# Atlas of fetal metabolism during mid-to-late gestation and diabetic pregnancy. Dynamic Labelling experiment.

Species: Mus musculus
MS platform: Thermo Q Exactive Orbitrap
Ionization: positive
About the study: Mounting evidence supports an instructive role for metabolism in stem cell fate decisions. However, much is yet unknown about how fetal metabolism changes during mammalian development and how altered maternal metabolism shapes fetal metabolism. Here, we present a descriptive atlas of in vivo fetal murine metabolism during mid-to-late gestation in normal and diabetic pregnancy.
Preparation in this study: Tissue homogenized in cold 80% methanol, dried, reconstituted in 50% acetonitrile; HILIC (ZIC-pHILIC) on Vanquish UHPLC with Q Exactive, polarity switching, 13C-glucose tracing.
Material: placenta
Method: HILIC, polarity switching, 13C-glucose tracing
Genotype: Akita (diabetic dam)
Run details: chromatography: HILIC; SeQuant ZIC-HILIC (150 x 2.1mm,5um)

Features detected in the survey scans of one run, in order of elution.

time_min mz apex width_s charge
21.63 212.084 4.8e4 201 -
21.63 215.094 2.6e4 379 -
21.63 174.984 1.1e4 328 -
21.63 453.870 1.0e4 250 -
21.63 235.964 6.0e3 256 -
21.63 294.930 5.6e3 260 -
21.63 260.942 5.5e3 236 -
21.63 153.102 4.8e3 335 -
21.63 124.097 4.7e3 503 -
21.63 188.128 3.6e3 309 -
21.63 656.249 3.1e3 76 -
21.68 145.018 5.7e4 292 -
21.68 196.080 1.4e4 367 -
21.68 276.940 4.9e3 399 -
21.68 97.008 3.8e3 105 -
21.68 314.178 3.7e3 59 -
21.68 177.127 3.7e3 121 -
21.68 168.101 3.1e3 85 -
21.73 351.936 3.4e4 396 -
21.73 175.000 5.1e3 318 -
21.73 294.917 4.3e3 246 -
21.73 187.107 4.1e3 372 -
21.73 259.963 4.0e3 89 -
21.73 139.086 3.2e3 92 -
21.73 200.128 3.0e3 106 -
21.73 238.934 2.8e3 59 -
21.79 163.029 3.9e4 303 -
21.79 274.993 1.9e4 392 -
21.79 390.876 9.5e3 415 -
21.79 215.163 7.3e3 646 -
21.79 199.997 6.6e3 289 -
21.79 212.114 6.6e3 125 -
21.79 454.854 5.2e3 279 -
21.79 220.924 2.9e3 16 -
21.79 274.958 2.8e3 46 -
21.79 76.076 2.6e3 33 -
21.84 212.086 4.4e4 109 -
21.84 102.055 3.8e4 33 -
21.84 261.120 3.4e4 276 -
21.84 273.959 2.3e4 369 -
21.84 188.024 8.9e3 181 -
21.84 313.982 6.0e3 276 -
21.84 418.891 3.8e3 115 -
21.84 173.136 2.5e3 56 -
21.90 232.040 7.2e3 178 -
21.90 215.102 6.1e3 250 -
21.90 225.123 5.3e3 319 -
21.90 354.917 4.4e3 369 -
21.90 212.071 3.9e3 76 -
21.90 279.100 3.5e3 43 -
21.90 224.127 3.2e3 73 -
21.90 73.065 3.2e3 125 -
21.90 85.065 3.1e3 49 -
21.95 212.111 9.1e3 56 -
21.95 156.974 7.8e3 319 -
21.95 178.968 7.1e3 236 -
21.95 165.008 7.0e3 188 -
21.95 222.995 6.9e3 263 -
21.95 156.002 5.7e3 187 -
21.95 278.940 5.3e3 266 -
21.95 140.070 5.2e3 446 -
21.95 121.027 5.0e3 174 -
21.95 213.110 3.6e3 95 -
21.95 195.138 3.6e3 92 -
21.95 258.966 3.5e3 23 -
21.95 198.123 2.7e3 79 -
21.95 434.868 2.5e3 20 -
22.01 197.016 6.0e4 345 -
22.01 212.103 4.1e4 240 -
22.01 195.087 2.4e4 367 -
22.01 199.980 1.1e4 236 -
22.01 216.953 6.8e3 256 -
22.01 254.063 5.8e3 295 -
22.01 212.059 5.4e3 52 -
22.01 173.016 5.4e3 203 -
22.01 186.045 4.8e3 276 -
22.01 198.996 4.2e3 214 -
22.01 393.904 3.7e3 158 -
22.01 213.123 3.0e3 37 -
22.01 99.081 3.0e3 49 -
22.01 452.319 3.0e3 39 -
22.07 256.933 1.4e4 385 -
22.07 545.996 6.7e3 273 -
22.07 212.127 6.4e3 216 -
22.07 439.839 3.7e3 46 -
22.07 216.094 3.6e3 49 -
22.07 209.128 3.4e3 82 -
22.07 164.024 2.9e3 27 -
22.07 256.165 2.8e3 33 -
22.12 193.094 5.8e4 519 -
22.12 538.837 5.6e3 309 -
22.12 206.066 3.5e3 273 -
22.18 121.019 3.7e4 247 -
22.18 212.108 1.8e4 296 1
22.18 494.847 1.2e4 342 -
22.18 172.096 9.4e3 469 -
22.18 234.088 4.9e3 33 -
22.18 612.816 4.8e3 365 -
22.18 95.040 4.7e3 184 -
22.18 356.890 4.5e3 372 -
22.18 212.063 4.3e3 76 -
22.18 155.081 3.7e3 214 -
22.18 180.101 3.7e3 105 -
22.18 223.095 3.3e3 43 -
22.18 222.962 2.9e3 27 -
22.18 182.117 2.9e3 16 -
22.18 206.024 2.4e3 40 -
22.23 196.966 2.7e4 346 -
22.23 251.054 8.9e3 339 -
22.23 132.102 4.2e3 142 -
22.23 143.070 3.8e3 326 -
22.23 165.091 3.4e3 62 -
22.29 219.982 1.6e4 392 -
22.29 445.163 1.5e4 184 1
22.29 122.003 8.3e3 237 -
22.29 137.025 3.8e3 499 -
22.29 141.102 3.7e3 118 -
22.29 73.065 2.8e3 40 -
22.29 170.081 2.8e3 49 -
22.29 194.136 2.5e3 33 -
22.29 159.065 2.5e3 26 -
22.34 102.013 6.9e4 33 -
22.34 296.925 6.2e4 378 -
22.34 278.927 7.7e3 49 -
22.34 338.894 7.2e3 253 -
22.34 298.922 4.3e3 392 -
22.34 264.158 4.2e3 168 -
22.34 534.839 3.2e3 30 -
22.40 139.029 1.6e4 224 -
22.40 378.873 1.5e4 435 -
22.40 382.844 5.3e3 36 -
22.40 217.006 5.1e3 197 -
22.40 544.804 3.8e3 23 -
22.45 213.094 2.7e4 47 -
22.45 422.863 1.1e4 49 -
22.45 360.863 1.0e4 505 -
22.45 200.950 7.7e3 82 -
22.45 460.821 6.7e3 46 -
22.45 297.925 5.9e3 164 -
22.45 278.914 5.3e3 273 -
22.45 300.909 5.0e3 29 -
22.51 218.948 4.3e4 43 -
22.51 300.896 1.6e4 36 -
22.51 400.855 1.1e4 33 -
22.51 240.942 7.1e3 30 -
22.51 266.914 5.4e3 79 -
22.51 462.855 3.7e3 23 -
22.51 96.045 3.4e3 217 -
22.51 105.070 3.1e3 53 -
22.51 209.128 2.9e3 27 -
22.51 146.925 2.9e3 16 -
22.56 362.896 1.5e4 40 -
22.56 240.930 1.4e4 33 -
22.56 322.878 9.0e3 30 -
22.56 444.845 7.9e3 40 -
22.56 466.826 5.8e3 33 -
22.56 550.810 5.3e3 33 -
22.56 344.886 4.8e3 26 -
22.56 195.982 4.2e3 122 -
22.56 528.800 3.6e3 13 -
22.56 528.827 3.1e3 20 -
22.61 140.971 6.4e4 26 -
22.61 366.868 1.0e4 27 -
22.61 572.790 6.5e3 16 -
22.61 422.837 5.4e3 30 -
22.61 488.808 4.7e3 23 -
22.61 280.935 4.6e3 20 -
22.61 202.933 4.5e3 23 -
22.61 450.850 2.6e3 13 -
22.67 284.919 7.4e3 57 -
22.67 306.901 7.3e3 50 -
22.67 388.849 7.1e3 23 -
22.67 316.904 6.1e3 64 -
22.67 262.912 6.0e3 44 -
22.67 346.893 5.2e3 14 -
22.67 472.832 4.0e3 17 -
22.67 184.919 3.9e3 40 -
22.67 280.120 3.8e3 43 -
22.67 266.896 3.4e3 20 -
22.73 286.927 1.9e4 27 -
22.73 142.005 1.4e4 67 -
22.73 484.839 6.3e3 27 -
22.73 484.894 6.0e3 24 -
22.73 356.854 5.3e3 23 -
22.73 202.945 4.6e3 24 -
22.73 312.906 4.5e3 21 -
22.73 152.070 3.3e3 50 -
22.79 290.883 8.5e3 33 -
22.79 272.914 8.1e3 68 -
22.79 352.899 6.2e3 21 -
22.79 418.870 6.0e3 17 -
22.79 393.442 5.4e3 20 -
22.79 97.076 4.1e3 132 -
22.79 396.847 4.1e3 17 -
22.84 486.837 7.1e4 20 -
22.84 102.055 5.4e4 60 -
22.84 658.772 4.6e4 17 -
22.84 508.845 4.1e4 17 -
22.84 435.854 3.2e4 24 -
22.84 636.791 2.9e4 20 -
22.84 466.840 2.0e4 14 -
22.84 499.826 1.8e4 14 -
22.84 488.836 1.1e4 14 -
22.84 360.877 1.1e4 17 -
22.84 466.855 1.1e4 14 -
22.84 420.865 8.8e3 21 -
22.84 928.753 6.4e3 14 -
22.84 125.059 5.0e3 267 -
22.84 531.814 4.9e3 14 -
22.84 467.985 3.7e3 27 -
22.90 530.827 4.4e4 17 -
22.90 592.800 4.3e4 20 -
22.90 614.808 4.2e4 17 -
22.90 90.092 4.2e4 110 -
22.90 592.826 3.5e4 17 -
22.90 393.863 3.5e4 14 -
22.90 541.817 2.5e4 14 -
22.90 698.790 2.5e4 14 -
22.90 570.845 2.5e4 17 -
22.90 413.858 2.1e4 14 -
22.90 782.772 1.8e4 24 -
22.90 519.836 1.7e4 14 -
22.90 654.826 1.7e4 24 -
22.90 764.735 1.6e4 14 -
22.90 128.946 1.4e4 34 -
22.90 804.755 1.3e4 14 -
22.90 477.844 1.3e4 14 -
22.90 742.754 1.2e4 14 -
22.90 358.891 1.2e4 17 -
22.90 603.817 1.2e4 14 -
22.90 645.808 1.0e4 14 -
22.90 464.881 1.0e4 14 -
22.90 594.800 9.5e3 14 -
22.90 112.076 8.8e3 150 -
22.90 826.736 8.7e3 14 -
22.90 88.040 8.4e3 224 -
22.90 581.836 8.0e3 14 -
22.90 632.845 6.8e3 17 -
22.90 115.050 6.5e3 231 -
22.90 354.894 6.3e3 21 -
22.90 80.025 5.5e3 416 -
22.90 404.433 5.2e3 31 -
22.90 101.071 5.2e3 138 -
22.90 342.885 5.1e3 14 -
22.90 129.127 4.1e3 559 -
22.96 128.948 5.7e4 27 -
22.96 128.948 4.3e4 117 -
22.96 128.947 2.2e4 27 -
22.96 128.969 8.4e3 37 -
22.96 138.066 4.8e3 242 -
23.01 400.242 6.6e4 17 1
23.01 220.132 6.5e4 13 -
23.01 199.169 5.9e4 17 -
23.01 161.096 5.7e4 20 -
23.01 314.304 5.5e4 10 -
23.01 296.925 4.9e4 14 -
23.01 193.133 4.5e4 20 1
23.01 111.117 3.8e4 20 -
23.01 151.096 3.7e4 14 -
23.01 274.943 3.7e4 17 -
23.01 313.174 3.6e4 17 -
23.01 283.164 3.3e4 17 -
23.01 415.210 3.3e4 10 -
23.01 375.187 3.2e4 14 -
23.01 294.205 3.0e4 10 -
23.01 428.202 2.7e4 10 -
23.01 327.007 2.4e4 17 -
23.01 335.195 2.4e4 23 -
23.01 227.200 2.3e4 23 -
23.01 370.232 2.2e4 17 -
23.01 329.004 2.2e4 17 -
23.01 256.058 1.8e4 27 -
23.01 139.111 1.7e4 17 -
23.01 203.106 1.6e4 13 -
23.01 144.993 1.5e4 95 -
23.01 191.164 1.4e4 13 -
23.01 233.189 1.4e4 13 -
23.01 178.956 1.3e4 17 -
23.01 335.156 1.3e4 17 -
23.01 304.247 1.3e4 20 -
23.01 98.984 1.1e4 13 -
23.01 186.911 1.1e4 30 -
23.01 139.075 1.0e4 346 -
23.01 127.969 1.0e4 20 -
23.01 169.122 9.6e3 27 -
23.01 158.117 9.3e3 34 -
23.01 291.169 8.8e3 14 -
23.01 128.937 7.5e3 44 -
23.01 128.945 7.4e3 65 -
23.01 103.956 6.9e3 23 -
23.01 214.028 6.1e3 17 -
23.01 113.096 6.1e3 37 -
23.07 144.982 7.2e4 20 -
23.07 163.075 6.6e4 13 -
23.07 173.117 6.3e4 13 -
23.07 117.070 5.4e4 17 -
23.07 211.169 5.0e4 13 -
23.07 170.117 4.8e4 13 -
23.07 318.299 4.7e4 13 -
23.07 194.114 4.6e4 13 -
23.07 107.070 4.5e4 23 -
23.07 193.158 4.2e4 13 -
23.07 153.090 4.1e4 13 -
23.07 335.124 3.5e4 10 -
23.07 280.262 3.5e4 10 -
23.07 146.980 3.2e4 20 -
23.07 135.080 3.1e4 13 -
23.07 214.179 3.0e4 13 -
23.07 119.085 2.9e4 17 -
23.07 272.257 2.9e4 13 -
23.07 212.164 2.8e4 13 -
23.07 175.148 2.7e4 13 -
23.07 219.098 2.7e4 13 -
23.07 142.122 2.6e4 17 -
23.07 177.054 2.6e4 13 -
23.07 137.096 2.5e4 17 -
23.07 125.096 2.5e4 13 -
23.07 197.153 2.4e4 13 -
23.07 123.117 2.3e4 17 -
23.07 188.127 2.3e4 10 -
23.07 177.127 2.2e4 13 -
23.07 166.086 2.1e4 13 -
23.07 200.164 2.0e4 17 -
23.07 107.086 2.0e4 17 -
23.07 89.060 1.9e4 24 -
23.07 249.184 1.9e4 13 -
23.07 226.179 1.8e4 17 -
23.07 162.953 1.6e4 51 -
23.07 111.081 1.6e4 31 -
23.07 209.153 1.5e4 10 -
23.07 219.982 1.5e4 17 -
23.07 183.101 1.5e4 20 -
23.07 121.966 1.5e4 20 -
23.07 213.184 1.4e4 20 -
23.07 127.112 1.3e4 126 -
23.07 141.091 1.3e4 270 -
23.07 151.111 1.2e4 24 -
23.07 183.137 1.2e4 17 -
23.07 243.148 1.2e4 10 -
23.07 121.101 1.2e4 20 -
23.07 133.101 1.2e4 20 -
23.07 186.148 1.2e4 13 -
23.07 255.231 1.2e4 20 -
23.07 164.930 1.1e4 27 -
23.07 135.116 1.1e4 20 -
23.07 152.106 1.1e4 24 -
23.07 137.132 1.1e4 20 -
23.07 153.127 1.0e4 27 -
23.07 261.159 1.0e4 13 -
23.07 81.070 9.7e3 47 -
23.07 225.184 9.4e3 13 -
23.07 223.168 8.7e3 20 -
23.07 171.101 8.7e3 20 -
23.07 143.106 8.7e3 353 -
23.07 112.107 8.7e3 72 -
23.07 181.122 8.6e3 27 -
23.07 235.169 8.6e3 260 -
23.07 105.070 8.4e3 20 -
23.07 93.070 7.9e3 24 -
23.07 181.158 7.6e3 17 -
23.07 123.964 7.5e3 20 -
23.07 83.086 6.6e3 20 -
23.07 185.153 6.3e3 17 -
23.07 126.055 5.9e3 54 -
23.07 165.102 5.8e3 23 -
23.07 142.948 5.5e3 34 -
23.07 99.081 5.1e3 53 -
23.12 238.179 6.8e4 14 -
23.12 228.231 6.6e4 14 -
23.12 180.963 5.7e4 64 -
23.12 200.200 5.0e4 14 -
23.12 100.076 4.0e4 218 -
23.12 210.185 3.2e4 17 -
23.12 247.179 3.2e4 10 -
23.12 172.169 2.9e4 17 -
23.12 327.077 2.7e4 10 -
23.12 125.071 2.6e4 20 -
23.12 186.185 2.3e4 14 -
23.12 144.138 2.2e4 14 -
23.12 196.169 2.1e4 14 -
23.12 156.138 1.9e4 20 -
23.12 154.122 1.7e4 14 -
23.12 198.185 1.6e4 14 -
23.12 209.059 1.5e4 10 -
23.12 151.086 1.0e4 20 -
23.12 166.122 9.5e3 17 -
23.12 116.107 8.1e3 41 -
23.12 213.159 7.0e3 499 -
23.12 136.075 6.8e3 354 -
23.18 95.061 6.5e4 62 1
23.18 95.086 5.5e4 62 -
23.18 112.087 3.7e4 58 -
23.18 122.096 3.3e4 20 -
23.18 169.133 1.4e4 27 -
23.18 206.943 1.3e4 57 -
23.18 180.101 9.1e3 27 -
23.18 113.109 9.0e3 14 -
23.18 150.091 5.0e3 20 -
23.24 295.069 3.0e4 13 -
23.24 113.118 5.9e3 34 -
